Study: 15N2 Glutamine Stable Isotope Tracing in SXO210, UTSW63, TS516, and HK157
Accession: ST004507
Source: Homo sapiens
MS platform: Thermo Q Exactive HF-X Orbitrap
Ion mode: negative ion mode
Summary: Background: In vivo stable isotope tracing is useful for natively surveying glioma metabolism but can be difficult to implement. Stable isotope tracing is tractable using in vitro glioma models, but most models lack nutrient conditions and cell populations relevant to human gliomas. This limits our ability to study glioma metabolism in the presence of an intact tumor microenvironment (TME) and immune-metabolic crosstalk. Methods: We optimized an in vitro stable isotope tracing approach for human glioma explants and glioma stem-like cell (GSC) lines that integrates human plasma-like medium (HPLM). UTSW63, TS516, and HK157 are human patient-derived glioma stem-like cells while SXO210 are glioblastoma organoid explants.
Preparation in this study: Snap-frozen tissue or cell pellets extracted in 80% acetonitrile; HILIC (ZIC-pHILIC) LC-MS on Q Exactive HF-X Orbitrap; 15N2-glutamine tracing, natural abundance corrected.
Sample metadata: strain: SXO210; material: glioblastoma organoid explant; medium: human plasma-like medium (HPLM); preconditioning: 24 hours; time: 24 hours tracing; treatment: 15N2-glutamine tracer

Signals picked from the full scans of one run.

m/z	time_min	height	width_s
99.009	7.85	1.7e5	11
84.991	7.85	1.4e5	13
414.875	7.85	1.2e5	3
201.113	7.85	1.1e5	10
156.066	7.85	1.1e5	16
186.113	7.85	9.9e4	6
125.006	7.85	9.8e4	6
292.946	7.85	9.7e4	5
172.098	7.85	9.5e4	6
293.175	7.85	7.2e4	24
106.041	7.87	6.5e5	15
72.993	7.87	4.9e5	16
144.992	7.87	3.3e5	15
129.019	7.87	3.0e5	15
142.973	7.87	2.5e5	8
80.975	7.87	2.3e5	10
396.865	7.87	2.3e5	14
140.976	7.87	2.2e5	8
74.940	7.87	1.9e5	7
115.003	7.87	1.4e5	11
82.972	7.87	1.2e5	8
89.970	7.87	1.1e5	6
193.979	7.87	1.0e5	7
348.888	7.87	9.6e4	6
390.886	7.87	8.5e4	7
134.036	7.87	8.0e4	9
158.082	7.87	7.9e4	8
152.035	7.87	5.3e4	6
162.982	7.89	6.3e5	16
146.867	7.89	4.1e5	11
234.931	7.89	3.7e5	10
83.025	7.89	2.8e5	11
162.839	7.89	2.3e5	17
118.992	7.89	2.0e5	16
200.951	7.89	1.6e5	8
125.035	7.89	1.1e5	6
144.030	7.89	9.7e4	5
215.128	7.89	8.5e4	7
77.807	7.89	5.2e4	6
311.912	7.91	5.9e5	13
79.957	7.91	4.5e5	11
251.945	7.91	4.3e5	11
364.889	7.91	3.7e5	13
292.891	7.91	3.3e5	13
233.924	7.91	3.3e5	15
253.941	7.91	3.3e5	10
132.946	7.91	2.8e5	10
128.892	7.91	2.3e5	8
310.902	7.91	2.2e5	16
130.889	7.91	2.1e5	10
78.959	7.91	1.9e5	11
96.952	7.91	1.9e5	10
163.003	7.91	1.6e5	18
112.897	7.91	1.4e5	10
142.045	7.91	1.3e5	8
203.092	7.91	1.1e5	6
238.108	7.91	1.1e5	16
125.946	7.91	9.1e4	8
132.886	7.91	6.5e4	7
377.085	7.93	5.7e5	10
380.905	7.93	5.1e5	7
308.098	7.93	4.7e5	5
260.918	7.93	3.9e5	16
302.928	7.93	3.8e5	8
406.902	7.93	3.4e5	9
356.915	7.93	3.3e5	7
140.048	7.93	3.3e5	6
440.872	7.93	3.2e5	6
364.981	7.93	3.1e5	5
136.863	7.93	2.9e5	6
275.935	7.93	2.8e5	9
129.032	7.93	2.8e5	7
152.884	7.93	2.7e5	8
306.076	7.93	2.6e5	6
434.892	7.93	2.4e5	7
183.963	7.93	2.4e5	7
379.908	7.93	2.3e5	6
277.931	7.93	2.2e5	10
197.940	7.93	2.2e5	6
178.022	7.93	2.1e5	6
334.913	7.93	2.1e5	8
278.928	7.93	2.1e5	6
162.842	7.93	2.0e5	9
484.879	7.93	1.9e5	6
370.868	7.93	1.8e5	15
301.931	7.93	1.8e5	7
164.035	7.93	1.8e5	15
136.891	7.93	1.6e5	17
169.098	7.93	1.3e5	15
282.207	7.93	1.3e5	17
92.911	7.93	1.1e5	6
439.875	7.93	1.1e5	16
134.943	7.93	1.0e5	8
123.009	7.93	9.4e4	55
156.043	7.93	9.4e4	7
134.894	7.95	6.2e5	16
124.009	7.95	6.1e5	10
77.040	7.95	6.1e5	7
246.057	7.95	5.7e5	18
176.826	7.95	5.3e5	10
132.030	7.95	4.9e5	6
134.866	7.95	4.1e5	8
80.917	7.95	3.5e5	7
150.886	7.95	2.8e5	7
265.148	7.95	2.4e5	16
210.938	7.95	2.4e5	18
248.054	7.95	2.3e5	19
183.032	7.95	2.3e5	7
131.957	7.95	2.2e5	9
161.045	7.95	1.9e5	5
215.056	7.95	1.7e5	11
379.082	7.95	1.5e5	10
327.181	7.95	1.5e5	16
168.027	7.95	1.5e5	30
300.489	7.95	1.5e5	11
201.077	7.95	1.5e5	17
124.004	7.95	1.4e5	10
185.118	7.95	1.2e5	27
80.337	7.95	9.8e4	14
225.245	7.97	5.3e5	8
174.827	7.97	5.0e5	10
282.777	7.97	2.3e5	5
78.919	7.97	2.3e5	7
127.015	7.97	2.0e5	31
286.772	7.97	1.9e5	6
302.746	7.97	1.8e5	6
171.831	7.97	1.6e5	7
139.007	7.97	1.3e5	10
298.751	7.97	1.3e5	7
269.212	7.97	1.1e5	7
119.011	7.97	1.1e5	7
127.002	7.97	1.1e5	14
137.986	7.97	1.0e5	7
127.051	7.97	1.0e5	9
141.019	7.97	9.8e4	11
123.020	7.97	9.4e4	41
237.124	7.97	9.4e4	26
100.350	7.97	9.0e4	6
129.045	7.99	4.0e5	9
169.833	7.99	3.2e5	11
284.775	7.99	2.5e5	8
207.011	7.99	2.2e5	10
268.801	7.99	2.2e5	6
166.063	7.99	1.8e5	15
129.032	7.99	1.7e5	5
252.884	7.99	1.7e5	9
270.798	7.99	1.3e5	6
147.023	7.99	9.7e4	10
242.176	7.99	9.6e4	30
156.912	7.99	8.9e4	32
205.014	8.01	4.8e5	10
167.836	8.01	3.3e5	11
225.248	8.01	3.1e5	9
137.035	8.01	1.5e5	13
218.986	8.01	1.5e5	18
132.056	8.01	1.4e5	11
254.882	8.01	1.3e5	7
203.020	8.01	1.2e5	11
77.862	8.01	7.4e4	8
101.024	8.03	5.4e5	146
99.009	8.03	1.8e5	14
341.109	8.03	1.6e5	11
126.019	8.03	1.2e5	98
156.001	8.04	6.4e5	31
194.906	8.04	3.1e5	14
119.037	8.04	2.6e5	10
222.978	8.04	2.1e5	11
123.034	8.04	1.9e5	13
95.980	8.04	1.5e5	24
339.200	8.04	1.4e5	18
116.072	8.04	1.3e5	14
185.082	8.04	1.2e5	21
207.051	8.04	9.9e4	7
157.062	8.04	6.7e4	14
77.040	8.06	5.4e5	19
165.007	8.06	4.6e5	8
298.886	8.06	3.8e5	11
338.984	8.06	2.7e5	24
136.991	8.06	2.6e5	18
125.899	8.06	2.2e5	139
116.934	8.06	1.5e5	18
74.962	8.06	1.1e5	15
272.883	8.06	1.0e5	48
88.006	8.06	8.6e4	9
297.153	8.06	8.5e4	7
244.959	8.06	6.5e4	6
115.040	8.08	6.4e5	280
316.879	8.08	1.9e5	8
212.075	8.08	1.6e5	10
155.037	8.08	1.3e5	38
364.019	8.08	1.0e5	5
94.038	8.08	7.3e4	26
165.031	8.10	5.3e5	7
300.883	8.10	4.1e5	11
302.880	8.10	2.0e5	9
154.966	8.10	1.3e5	11
264.906	8.10	1.0e5	7
220.916	8.10	9.3e4	16
116.972	8.12	4.7e5	11
131.046	8.12	2.5e5	8
262.909	8.12	8.1e4	10
166.054	8.14	6.1e5	23
118.969	8.14	1.5e5	14
300.491	8.14	1.2e5	27
218.919	8.14	1.1e5	13
139.004	8.14	7.1e4	10
165.001	8.16	3.4e5	15
89.026	8.16	1.8e5	10
90.028	8.16	9.5e4	6
239.059	8.18	1.8e5	49
201.025	8.18	1.8e5	54
114.980	8.18	1.4e5	37
233.978	8.18	7.3e4	9
337.071	8.18	7.1e4	9
121.055	8.20	4.9e5	11
292.891	8.20	3.8e5	7
174.955	8.20	2.9e5	25
254.961	8.20	1.6e5	23
299.026	8.20	1.2e5	39
292.946	8.20	1.1e5	18
156.993	8.20	7.6e4	28
270.101	8.22	6.0e5	178
232.979	8.22	6.0e5	23
83.025	8.22	4.7e5	7
173.957	8.22	4.1e5	24
98.025	8.22	3.1e5	252
247.022	8.22	8.7e4	11
134.047	8.22	5.9e4	5
141.055	8.22	5.0e4	9
124.004	8.23	1.1e5	5
156.028	8.23	9.6e4	16
155.947	8.23	7.9e4	23
275.935	8.23	6.6e4	8
132.057	8.25	1.8e5	11
416.962	8.25	1.8e5	30
112.004	8.25	1.2e5	23
118.041	8.25	1.1e5	11
396.865	8.25	8.1e4	13
76.970	8.27	3.3e5	57
418.901	8.27	1.5e5	28
99.020	8.27	1.3e5	13
223.020	8.27	1.2e5	16
281.248	8.27	8.3e4	23
154.014	8.27	6.4e4	7
158.970	8.29	2.3e5	44
285.989	8.29	1.3e5	23
356.898	8.29	1.1e5	20
204.970	8.29	9.5e4	18
161.994	8.29	8.5e4	7
236.918	8.29	7.0e4	9
163.061	8.31	2.0e5	42
278.000	8.31	1.8e5	7
166.027	8.31	1.1e5	11
338.895	8.31	6.1e4	22
280.957	8.31	5.7e4	7
80.338	8.31	5.2e4	11
77.806	8.31	4.8e4	7
165.002	8.33	3.0e5	24
78.959	8.33	2.0e5	14
186.038	8.33	1.3e5	8
129.092	8.33	1.2e5	56
197.958	8.33	9.3e4	21
127.001	8.33	8.9e4	14
242.966	8.33	6.2e4	16
125.035	8.33	5.8e4	15
346.055	8.35	4.6e5	10
77.040	8.35	4.5e5	9
166.063	8.35	1.6e5	6
135.045	8.35	9.6e4	20
440.883	8.35	8.2e4	8
94.982	8.35	8.1e4	14
456.857	8.35	7.8e4	15
119.038	8.35	5.7e4	13
165.031	8.37	4.5e5	25
114.936	8.37	2.4e5	91
123.056	8.37	1.7e5	7
112.040	8.37	9.9e4	79
138.987	8.37	7.7e4	8
89.043	8.37	5.1e4	8
174.088	8.39	2.0e5	8
131.082	8.39	1.4e5	9
114.056	8.39	1.3e5	78
339.927	8.39	7.9e4	15
166.054	8.41	5.8e5	18
168.043	8.41	5.2e5	10
119.037	8.41	2.5e5	8
165.038	8.41	1.9e5	14
166.025	8.41	1.7e5	7
187.061	8.41	7.2e4	10
121.039	8.43	1.8e5	11
137.996	8.43	1.6e5	36
366.014	8.43	1.4e5	7
350.040	8.43	1.4e5	11
196.065	8.43	8.4e4	26
80.012	8.43	7.2e4	39
269.248	8.43	6.3e4	28
307.073	8.45	3.8e5	10
158.989	8.45	1.1e5	34
108.021	8.45	9.4e4	15
140.035	8.45	8.7e4	22
77.040	8.46	5.0e5	10
272.089	8.46	3.1e5	11
266.005	8.46	2.0e5	9
233.030	8.46	1.8e5	8
240.969	8.46	1.4e5	26
242.966	8.46	1.3e5	6
139.007	8.46	5.4e4	16
184.001	8.48	1.7e5	8
228.049	8.48	1.6e5	7
129.032	8.48	1.3e5	8
84.009	8.48	1.2e5	22
185.155	8.48	6.9e4	14
315.081	8.50	3.2e5	7
344.032	8.50	2.5e5	14
334.054	8.50	1.8e5	7
359.045	8.50	1.4e5	6
250.019	8.50	1.2e5	7
353.037	8.50	1.0e5	6
172.970	8.50	8.9e4	8
88.040	8.52	5.2e5	11
250.031	8.52	2.0e5	10
320.011	8.52	1.7e5	13
103.053	8.52	1.2e5	9
375.019	8.52	1.1e5	6
204.004	8.52	1.1e5	8
140.986	8.52	9.6e4	21
440.872	8.52	7.8e4	15
155.038	8.52	7.4e4	9
130.087	8.52	6.5e4	36
77.864	8.52	6.3e4	21
165.007	8.54	4.6e5	21
138.019	8.54	1.6e5	14
92.975	8.54	1.1e5	58
127.040	8.54	8.5e4	8
164.999	8.54	7.0e4	8
108.021	8.54	6.5e4	8
165.002	8.56	3.8e5	28
225.247	8.56	2.7e5	8
122.022	8.56	2.1e5	17
144.975	8.56	1.8e5	55
119.011	8.56	1.5e5	25
218.986	8.56	7.9e4	68
328.925	8.56	7.8e4	29
102.058	8.56	6.8e4	9
146.048	8.58	1.6e5	7
280.020	8.58	1.3e5	7
164.035	8.58	7.9e4	11
182.043	8.60	5.3e5	8
83.025	8.60	4.3e5	6
121.027	8.60	4.2e5	23
198.017	8.60	3.0e5	7
142.051	8.60	2.9e5	9
161.058	8.60	2.6e5	9
94.982	8.60	1.1e5	20
173.081	8.60	6.9e4	8
275.935	8.60	6.5e4	10
321.087	8.60	6.4e4	7
116.072	8.62	2.4e5	9
264.046	8.64	1.3e5	8
209.934	8.64	8.5e4	8
281.248	8.64	7.9e4	13
157.062	8.64	5.4e4	16
121.040	8.66	1.1e5	17
236.918	8.66	7.1e4	8
234.921	8.66	4.3e4	8
165.025	8.67	4.4e5	25
406.902	8.67	9.6e4	23
242.985	8.67	9.3e4	69
109.041	8.69	3.8e5	5
91.030	8.69	2.1e5	17
132.057	8.69	1.3e5	5
92.025	8.69	1.1e5	8
154.062	8.69	9.6e4	30
164.462	8.69	9.4e4	23
286.912	8.69	7.7e4	10
107.025	8.69	7.5e4	8
90.010	8.69	7.2e4	9
196.983	8.69	7.1e4	15
97.041	8.69	6.7e4	6
215.067	8.71	6.9e5	9
291.083	8.71	2.6e5	13
123.056	8.71	8.6e4	9
94.038	8.71	7.5e4	9
351.012	8.73	4.5e5	14
121.040	8.73	1.3e5	37
173.045	8.73	8.4e4	13
164.941	8.73	7.9e4	11
356.898	8.73	7.6e4	13
292.946	8.73	7.0e4	7
165.034	8.75	3.1e5	10
366.986	8.75	2.5e5	9
90.971	8.75	1.5e5	51
448.989	8.75	1.2e5	10
225.243	8.75	1.1e5	10
344.005	8.75	1.0e5	9
165.036	8.77	5.4e5	15
165.003	8.77	5.2e5	9
121.019	8.77	1.5e5	21
94.995	8.77	1.1e5	24
185.082	8.77	8.4e4	44
